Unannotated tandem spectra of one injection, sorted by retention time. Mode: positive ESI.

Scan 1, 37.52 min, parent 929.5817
S above 50% of base peak: 651.282
M 15-50%: 652.285
W below 15%: 591.261, 609.271

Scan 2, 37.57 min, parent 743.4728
S above 50% of base peak: 491.263, 493.278
M 15-50%: 463.231, 489.247, 492.267
W below 15%: 490.250, 494.282, 495.294, 521.310

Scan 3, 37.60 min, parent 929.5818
S above 50% of base peak: 651.283
M 15-50%: 652.286
W below 15%: 591.262, 609.274

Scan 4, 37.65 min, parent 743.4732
S above 50% of base peak: 489.247, 491.263, 493.279
M 15-50%: 463.232, 490.251, 492.267, 495.294
W below 15%: 464.234, 494.282, 496.297, 521.310, 522.313

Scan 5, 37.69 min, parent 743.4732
S above 50% of base peak: 489.247, 491.263, 495.294
M 15-50%: 463.232, 490.251, 492.267, 493.278, 496.298
W below 15%: 464.235, 494.282, 521.310

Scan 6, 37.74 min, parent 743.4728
S above 50% of base peak: 489.247, 495.294
M 15-50%: 490.251, 491.263, 493.279
W below 15%: 463.232, 492.267, 494.282, 496.297, 521.310

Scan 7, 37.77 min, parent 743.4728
S above 50% of base peak: 489.248, 495.294
M 15-50%: 490.251, 491.263, 496.297
W below 15%: 463.232, 492.267, 493.279, 521.310

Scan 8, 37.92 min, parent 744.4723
S above 50% of base peak: 489.245, 495.291
M 15-50%: 490.248
W below 15%: 491.260, 496.295, 744.472

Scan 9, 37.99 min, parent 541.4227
S above 50% of base peak: 449.376, 467.387
M 15-50%: 485.398
W below 15%: 213.163, 256.122, 256.200, 293.008, 304.987, 311.257, 329.029, 358.014, 373.716, 393.404, 418.971, 428.002, 447.845, 523.411, 534.819

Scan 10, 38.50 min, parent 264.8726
S above 50% of base peak: 264.873
M 15-50%: 246.862
W below 15%: 97.133, 161.023, 228.921, 256.178

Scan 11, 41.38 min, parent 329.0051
S above 50% of base peak: 252.997
M 15-50%: 174.992, 251.000
W below 15%: 98.984, 176.989, 195.122, 252.003

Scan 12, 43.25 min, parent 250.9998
S above 50% of base peak: 98.984, 174.992
W below 15%: 83.060, 98.084, 151.149, 190.928, 238.912

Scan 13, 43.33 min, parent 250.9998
S above 50% of base peak: 98.984, 174.992
W below 15%: 199.020, 233.816

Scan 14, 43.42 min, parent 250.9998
S above 50% of base peak: 98.984, 174.992
W below 15%: 169.085

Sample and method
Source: Cladophora sp.
Mass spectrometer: LTQ Orbitrap
Study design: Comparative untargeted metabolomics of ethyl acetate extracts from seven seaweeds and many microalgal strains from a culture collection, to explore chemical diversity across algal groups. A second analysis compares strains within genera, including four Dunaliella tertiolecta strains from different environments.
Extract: ethyl acetate
Material: seaweed tissue extract
Study: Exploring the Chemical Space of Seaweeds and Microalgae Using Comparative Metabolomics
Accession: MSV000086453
